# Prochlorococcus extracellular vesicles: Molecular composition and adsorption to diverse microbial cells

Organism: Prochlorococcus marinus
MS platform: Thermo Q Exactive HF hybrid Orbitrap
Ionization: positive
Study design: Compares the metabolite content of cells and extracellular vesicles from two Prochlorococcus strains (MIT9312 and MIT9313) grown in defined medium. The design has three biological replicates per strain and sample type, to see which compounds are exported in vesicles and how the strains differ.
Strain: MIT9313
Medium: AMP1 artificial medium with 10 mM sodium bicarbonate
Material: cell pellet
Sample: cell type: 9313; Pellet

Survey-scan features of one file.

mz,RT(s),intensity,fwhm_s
186.956,1373,6.9e5,40
314.903,1374,1.9e7,38
760.793,1374,4.1e6,31
106.972,1374,2.2e6,36
342.898,1374,2.2e6,38
678.772,1374,1.6e6,30
549.869,1374,1.5e6,37
815.748,1374,1.4e6,29
147.998,1374,1.4e6,35
625.787,1374,1.2e6,23
731.755,1374,1.0e6,27
620.798,1374,9.7e5,34
707.811,1374,9.0e5,32
886.761,1374,8.4e5,24
801.313,1374,7.6e5,30
663.848,1374,6.9e5,28
128.954,1375,4.5e8,43
274.910,1375,1.1e8,38
236.933,1375,2.2e6,41
248.931,1375,1.7e6,37
889.748,1375,1.2e6,27
170.950,1375,7.6e5,40
771.784,1376,1.1e6,30
234.918,1376,1.1e8,40
769.811,1376,2.3e6,32
711.757,1376,1.8e6,28
727.820,1376,1.7e6,30
885.797,1376,1.0e6,33
550.869,1376,8.0e5,37
890.708,1376,7.6e5,24
593.807,1376,7.4e5,31
340.882,1377,5.5e7,38
130.958,1377,3.2e6,43
275.914,1377,2.9e6,38
447.850,1377,1.5e6,35
845.757,1377,9.4e5,30
857.738,1377,7.4e5,24
487.868,1378,1.2e6,38
185.115,1381,8.2e5,41
94.046,1382,1.7e6,149
850.790,1384,7.2e5,6
118.086,1385,2.3e6,5
546.804,1385,1.5e6,8
780.713,1385,1.1e6,10
714.737,1385,8.9e5,7
820.733,1385,7.2e5,10
396.848,1385,9.0e6,10
462.820,1385,5.2e6,9
502.813,1385,4.2e6,9
564.839,1385,4.0e6,10
568.784,1385,4.0e6,9
502.838,1385,3.1e6,10
440.839,1385,3.0e6,9
626.839,1385,2.7e6,10
732.804,1385,2.6e6,9
710.822,1385,2.5e6,9
436.841,1385,2.4e6,10
586.821,1385,2.2e6,10
670.803,1385,2.1e6,9
816.786,1385,2.0e6,7
524.821,1385,2.0e6,10
608.776,1385,2.0e6,9
674.749,1385,2.0e6,9
608.803,1385,1.7e6,8
692.785,1385,1.5e6,9
754.786,1385,1.4e6,7
652.767,1385,1.4e6,8
630.786,1385,1.4e6,9
794.804,1385,1.3e6,8
838.767,1385,1.1e6,6
714.770,1385,1.1e6,8
736.750,1385,9.3e5,9
758.730,1385,7.9e5,9
842.713,1385,7.7e5,7
776.767,1385,6.9e5,8
370.869,1385,6.8e5,11
648.822,1386,3.2e6,9
330.876,1386,3.1e6,10
250.892,1388,2.6e7,12
290.884,1388,2.3e7,11
356.856,1388,1.1e7,10
334.874,1388,8.8e6,11
542.857,1388,6.5e6,11
224.912,1388,6.0e6,12
418.856,1388,3.7e6,11
480.857,1388,3.6e6,11
584.758,1388,2.0e6,7
518.787,1388,1.9e6,9
602.795,1388,1.2e6,9
686.778,1388,1.1e6,8
668.739,1388,9.3e5,6
832.760,1388,9.3e5,9
624.750,1388,8.4e5,9
690.723,1388,8.3e5,8
770.759,1388,7.0e5,7
646.760,1388,6.8e5,8
312.892,1389,5.9e6,13
268.902,1389,4.8e6,11
396.874,1389,4.5e6,11
412.822,1389,4.0e6,9
478.794,1389,2.5e6,10
580.813,1389,2.0e6,10
458.875,1389,1.8e6,11
664.796,1389,1.6e6,9
374.892,1389,1.6e6,13
374.854,1389,1.4e6,14
642.813,1389,1.3e6,10
748.778,1389,1.2e6,10
726.796,1389,1.1e6,9
452.815,1389,8.9e5,9
540.795,1389,8.5e5,9
624.777,1389,7.1e5,9
144.927,1390,8.9e7,15
184.920,1390,1.8e7,14
372.830,1390,5.3e6,10
412.848,1390,2.5e6,10
290.909,1390,2.0e6,13
496.831,1390,1.7e6,10
434.830,1390,1.5e6,10
518.813,1390,1.4e6,10
456.814,1390,1.2e6,9
346.850,1390,1.2e6,9
480.818,1390,1.0e6,12
318.879,1390,8.3e5,8
185.954,1390,7.1e5,13
348.875,1390,7.0e5,13
306.858,1391,9.2e6,11
350.848,1391,3.7e6,11
558.831,1391,3.2e6,10
228.910,1391,2.6e6,13
494.768,1391,1.3e6,8
496.792,1391,9.0e5,11
534.761,1391,8.9e5,7
600.732,1391,7.9e5,8
328.866,1392,2.7e6,11
308.882,1392,2.6e6,15
428.796,1392,1.6e6,9
366.822,1392,1.2e6,10
596.787,1392,1.2e6,9
284.876,1392,1.1e6,11
474.849,1392,1.1e6,10
680.769,1392,9.2e5,8
658.788,1392,7.0e5,7
266.865,1393,1.2e7,11
200.894,1393,7.0e6,13
322.832,1393,2.9e6,10
242.910,1393,2.4e6,16
388.804,1393,2.0e6,9
268.864,1393,1.7e6,11
574.805,1393,1.6e6,9
240.886,1393,1.4e6,11
244.884,1393,1.1e6,11
202.892,1393,1.1e6,12
390.828,1393,1.1e6,13
428.822,1393,1.0e6,10
512.804,1393,8.3e5,9
306.884,1393,8.2e5,12
390.866,1393,7.8e5,11
430.820,1393,7.3e5,11
450.804,1393,7.1e5,9
80.954,1393,6.8e5,15
160.901,1394,3.1e7,13
282.839,1394,4.2e6,10
324.856,1394,1.6e6,14
216.868,1394,1.1e6,12
344.840,1395,8.0e5,11
176.875,1395,4.1e6,12
94.930,1395,3.7e6,15
258.884,1395,1.1e6,14
103.087,1396,3.2e6,4
85.077,1396,2.6e6,4
119.082,1396,2.5e6,4
101.071,1396,2.0e6,109
178.873,1396,8.9e5,11
87.056,1396,8.4e5,115
87.092,1396,7.7e5,7
113.071,1396,6.9e5,118
202.918,1397,3.0e6,18
83.061,1397,2.9e6,123
218.891,1398,1.2e6,13
161.999,1398,1.1e6,29
136.946,1399,8.5e5,19
120.972,1400,1.6e6,33
163.033,1402,1.6e6,49
90.092,1402,7.9e5,115
122.006,1407,1.6e6,49
214.090,1422,1.5e6,78
119.082,1431,1.4e6,5
141.113,1437,1.1e7,115
118.086,1437,6.1e6,110
114.092,1443,9.2e5,112
212.095,1443,8.2e5,103
132.102,1445,1.3e6,116
103.087,1452,1.7e6,7
119.082,1452,1.2e6,7
182.077,1464,1.3e6,93
165.068,1465,3.7e6,94
221.023,1465,7.6e5,90
142.117,1468,7.9e5,115
119.082,1476,1.1e6,12
